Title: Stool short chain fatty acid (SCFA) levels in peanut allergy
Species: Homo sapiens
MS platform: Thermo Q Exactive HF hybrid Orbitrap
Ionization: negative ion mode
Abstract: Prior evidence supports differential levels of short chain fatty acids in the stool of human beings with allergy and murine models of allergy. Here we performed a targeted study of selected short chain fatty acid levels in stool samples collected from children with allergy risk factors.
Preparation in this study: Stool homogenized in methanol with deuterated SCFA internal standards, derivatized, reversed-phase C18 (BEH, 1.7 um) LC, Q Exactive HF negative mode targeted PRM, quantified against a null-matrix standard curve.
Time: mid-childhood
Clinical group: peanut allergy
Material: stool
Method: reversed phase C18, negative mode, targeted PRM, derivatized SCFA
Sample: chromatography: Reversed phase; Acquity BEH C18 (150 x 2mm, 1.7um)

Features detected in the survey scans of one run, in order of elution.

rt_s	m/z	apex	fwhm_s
562	237.908	5.4e3	5
562	226.901	5.2e3	8
562	213.904	5.0e3	3
562	247.924	1.7e4	12
562	339.885	1.1e4	12
563	205.840	2.3e4	11
563	413.890	1.3e4	13
563	242.876	5.2e3	11
563	207.837	2.3e4	11
563	294.886	8.7e3	12
563	489.830	5.2e3	8
563	184.918	1.8e4	12
563	269.086	1.1e4	6
563	201.932	8.9e3	11
563	174.002	6.7e3	10
564	375.844	1.4e4	12
564	292.909	1.2e4	11
564	322.887	1.1e4	11
564	339.912	7.9e3	6
564	209.834	7.6e3	10
564	360.975	5.3e3	7
564	252.904	5.1e3	10
564	158.015	5.0e3	3
564	369.906	1.3e4	9
564	332.078	1.2e4	3
564	415.113	1.2e4	3
564	154.918	7.7e3	11
564	180.813	6.9e3	7
564	245.229	6.6e3	5
564	243.011	6.2e3	6
564	244.940	6.1e3	10
564	211.097	5.5e3	9
564	241.883	1.3e4	11
564	287.906	9.4e3	11
564	334.142	7.6e3	3
564	222.886	6.1e3	7
564	410.813	5.1e3	5
564	265.851	1.1e4	11
565	240.911	2.4e4	13
565	271.921	2.3e4	14
565	320.904	1.1e4	12
565	316.888	6.3e3	3
565	194.966	6.0e3	11
565	181.937	6.0e3	6
565	152.925	5.3e3	8
565	174.915	1.8e4	3
565	235.863	1.3e4	3
565	221.903	9.7e3	12
565	323.901	7.5e3	12
565	232.764	6.0e3	9
565	277.915	1.7e4	12
565	395.909	1.1e4	11
565	267.848	7.3e3	10
566	166.907	1.6e4	12
566	459.128	1.0e4	5
566	324.883	6.7e3	5
566	295.882	5.8e3	10
566	262.912	2.2e4	12
566	235.991	1.5e4	4
566	187.941	1.3e4	13
566	232.998	6.5e3	10
566	168.906	6.3e3	10
566	207.984	5.6e3	6
566	209.919	5.1e3	10
566	298.875	5.1e3	5
566	305.918	1.3e4	12
566	180.813	7.4e3	4
566	417.117	7.2e3	2
566	171.019	5.2e3	3
566	168.002	1.2e4	10
566	327.974	9.2e3	11
567	162.838	1.7e4	10
567	350.859	9.1e3	11
567	257.819	5.8e3	10
567	363.889	5.0e3	5
567	301.919	2.2e4	13
567	490.097	1.5e4	2
567	170.870	1.4e4	11
567	266.924	1.3e4	12
567	172.867	9.3e3	12
567	261.893	9.1e3	7
567	481.878	6.9e3	10
567	219.863	5.4e3	9
567	300.099	1.0e4	2
567	250.965	9.9e3	10
567	294.986	9.0e3	12
567	495.089	6.3e3	3
567	187.134	6.3e3	4
567	363.876	5.0e3	7
568	415.138	1.4e4	3
568	248.900	1.0e4	11
568	196.922	8.5e3	11
568	219.931	7.9e3	10
568	301.935	5.7e3	10
568	228.964	5.3e3	2
568	193.932	5.2e3	9
568	168.923	2.2e4	14
568	173.118	1.2e4	4
568	436.878	1.1e4	12
568	309.871	6.3e3	10
